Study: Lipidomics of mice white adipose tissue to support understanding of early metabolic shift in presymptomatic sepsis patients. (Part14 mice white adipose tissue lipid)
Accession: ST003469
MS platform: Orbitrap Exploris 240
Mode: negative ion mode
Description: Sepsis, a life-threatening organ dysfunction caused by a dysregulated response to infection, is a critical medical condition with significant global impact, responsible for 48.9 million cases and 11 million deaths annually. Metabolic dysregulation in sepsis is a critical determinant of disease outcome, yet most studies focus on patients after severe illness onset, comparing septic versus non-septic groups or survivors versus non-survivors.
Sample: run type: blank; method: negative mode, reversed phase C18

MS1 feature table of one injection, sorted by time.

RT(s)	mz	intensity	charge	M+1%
1192	707.844	3.6e4	-	-
1192	569.846	3.5e4	-	-
1192	928.834	2.9e4	-	-
1192	593.121	2.6e4	-	-
1192	732.814	2.3e4	-	-
1192	555.215	2.9e4	-	-
1192	215.067	2.3e4	-	-
1192	588.825	2.2e4	-	-
1193	394.175	3.1e4	-	-
1193	342.969	2.8e4	-	-
1193	250.982	2.6e4	-	-
1193	582.825	2.3e4	-	-
1193	651.878	2.2e4	-	-
1194	561.840	3.4e4	-	-
1194	380.159	3.3e4	-	-
1195	475.175	3.7e4	-	-
1195	340.899	3.5e4	-	-
1196	665.844	2.8e4	-	-
1196	485.911	2.2e4	-	-
1196	497.847	5.3e4	-	-
1196	774.799	3.5e4	-	-
1196	341.109	2.9e4	-	-
1196	837.788	2.8e4	-	-
1196	556.874	2.6e4	-	-
1196	346.882	2.4e4	-	-
1197	665.121	2.2e4	-	-
1198	769.797	3.5e4	-	-
1198	815.794	3.1e4	-	-
1198	583.119	2.8e4	-	-
1198	722.786	2.8e4	-	-
1198	721.803	4.6e4	-	-
1198	308.907	3.5e4	-	-
1198	757.835	3.5e4	-	-
1198	381.868	3.5e4	-	-
1198	867.808	3.0e4	-	-
1198	327.180	2.2e4	-	-
1198	342.007	2.2e4	-	-
1199	484.834	4.4e4	-	-
1199	866.793	3.8e4	-	-
1199	486.903	2.8e4	-	-
1199	776.813	2.6e4	-	-
1199	690.865	2.4e4	-	-
1199	644.852	2.4e4	-	-
1199	844.799	2.4e4	-	-
1199	526.218	2.3e4	-	-
1200	427.862	3.5e4	-	-
1200	340.899	3.0e4	-	-
1200	396.891	3.0e4	-	-
1201	530.866	5.1e4	-	-
1201	734.829	3.9e4	-	-
1201	554.891	3.1e4	-	-
1201	381.958	3.0e4	-	-
1201	204.980	2.6e4	-	-
1201	528.852	2.2e4	-	-
1201	599.870	5.2e4	-	-
1201	359.875	3.4e4	-	-
1201	456.132	3.0e4	-	-
1201	254.101	2.8e4	-	-
1201	402.885	2.6e4	-	-
1202	720.790	3.5e4	-	-
1202	385.880	2.5e4	-	-
1202	451.851	2.5e4	-	-
1202	705.821	2.4e4	-	-
1203	576.864	2.6e4	-	-
1203	627.806	2.3e4	-	-
1203	511.884	2.2e4	-	-
1203	702.878	3.2e4	-	-
1203	248.969	2.8e4	-	-
1203	688.832	2.6e4	-	-
1203	353.200	2.5e4	-	-
1204	320.904	3.0e4	-	-
1204	390.880	2.9e4	-	-
1204	626.798	2.7e4	-	-
1204	651.877	2.7e4	-	-
1204	277.067	2.4e4	-	-
1204	396.961	2.3e4	-	-
1205	447.143	5.1e4	-	-
1205	584.815	3.6e4	-	-
1205	508.877	3.4e4	-	-
1205	664.827	2.6e4	-	-
1205	732.816	2.5e4	-	-
1205	299.961	2.6e4	-	-
1205	232.932	2.5e4	-	-
1206	393.893	4.5e4	-	-
1206	545.187	3.3e4	-	-
1206	560.808	3.0e4	-	-
1206	725.816	2.9e4	-	-
1206	475.858	2.9e4	-	-
1206	677.545	2.7e4	-	-
1207	524.866	4.3e4	-	-
1207	475.886	3.9e4	-	-
1207	344.135	3.5e4	-	-
1207	383.865	2.7e4	-	-
1207	485.911	2.6e4	-	-
1207	273.918	4.5e4	-	-
1207	461.881	3.9e4	-	-
1207	317.965	3.4e4	-	-
1207	622.877	2.8e4	-	-
1207	834.774	2.4e4	-	-
1207	654.798	2.3e4	-	-
1208	857.778	3.0e4	-	-
1208	437.892	2.7e4	-	-
1208	252.916	2.6e4	-	-
1208	945.825	2.5e4	-	-
1208	516.827	2.4e4	-	-
1209	543.162	2.9e4	-	-
1209	223.886	2.9e4	-	-
1209	315.877	3.8e4	-	-
1209	604.196	3.6e4	-	-
1209	298.156	3.6e4	-	-
1210	707.844	3.9e4	-	-
1210	554.891	3.6e4	-	-
1210	380.159	2.8e4	-	-
1210	655.815	2.5e4	-	-
1210	587.827	2.3e4	-	-
1211	309.174	4.4e4	-	-
1211	606.195	3.0e4	-	-
1211	635.820	2.6e4	-	-
1211	350.928	4.6e4	-	-
1211	557.833	4.1e4	-	-
1211	517.842	3.1e4	-	-
1211	322.893	3.1e4	-	-
1211	460.865	2.5e4	-	-
1211	583.118	2.3e4	-	-
1211	665.121	2.3e4	-	-
1211	563.837	2.2e4	-	-
1212	523.850	3.7e4	-	-
1212	505.137	3.5e4	-	-
1212	478.390	3.4e4	-	-
1212	288.858	3.1e4	-	-
1212	402.885	2.4e4	-	-
1213	585.829	4.4e4	-	-
1213	844.800	3.7e4	-	-
1213	390.880	2.4e4	-	-
1213	636.214	2.4e4	-	-
1213	593.122	2.4e4	-	-
1213	837.784	3.2e4	-	-
1213	576.865	3.1e4	-	-
1214	489.214	3.8e4	-	-
1214	250.982	2.6e4	-	-
1214	443.897	2.3e4	-	-
1214	516.827	2.2e4	-	-
1215	410.956	3.6e4	-	-
1215	784.830	3.5e4	-	-
1215	452.884	3.3e4	-	-
1215	723.803	3.3e4	-	-
1215	466.161	2.7e4	-	-
1215	584.206	2.7e4	-	-
1215	461.159	5.2e4	-	-
1215	513.169	3.7e4	-	-
1215	419.320	3.5e4	-	-
1215	863.787	3.0e4	-	-
1215	893.812	2.8e4	-	-
1215	583.892	2.4e4	-	-
1215	317.927	2.2e4	-	-
1216	493.852	5.4e4	-	-
1216	773.810	3.9e4	-	-
1216	628.796	3.4e4	-	-
1216	250.965	2.7e4	-	-
1216	427.862	2.6e4	-	-
1216	417.925	2.6e4	-	-
1216	447.918	2.6e4	-	-
1216	841.799	2.3e4	-	-
1216	733.831	2.3e4	-	-
1217	230.900	5.0e4	-	-
1217	461.116	3.1e4	-	-
1217	316.936	2.8e4	-	-
1217	383.143	2.5e4	-	-
1217	596.840	3.5e4	-	-
1217	626.798	2.8e4	-	-
1217	488.887	2.8e4	-	-
1217	581.526	2.7e4	-	-
1217	345.171	2.6e4	-	-
1218	221.903	2.9e4	-	-
1218	776.814	2.7e4	-	-
1219	436.895	3.6e4	-	-
1219	803.832	3.0e4	-	-
1219	785.772	2.8e4	-	-
1219	694.784	2.6e4	-	-
1219	712.838	2.6e4	-	-
1219	485.912	2.3e4	-	-
1220	557.834	3.3e4	-	-
1220	492.821	2.7e4	-	-
1220	905.772	2.6e4	-	-
1220	452.003	2.4e4	-	-
1220	719.866	2.2e4	-	-
1220	320.875	2.2e4	-	-
1220	284.899	3.5e4	-	-
1220	264.934	3.1e4	-	-
1220	253.965	2.7e4	-	-
1221	326.903	5.2e4	-	-
1221	258.916	4.4e4	-	-
1221	475.175	3.7e4	-	-
1221	857.777	2.9e4	-	-
1221	664.827	2.8e4	-	-
1221	495.850	2.8e4	-	-
1221	536.153	2.5e4	-	-
1223	597.856	3.6e4	-	-
1223	520.872	3.4e4	-	-
1223	773.811	3.3e4	-	-
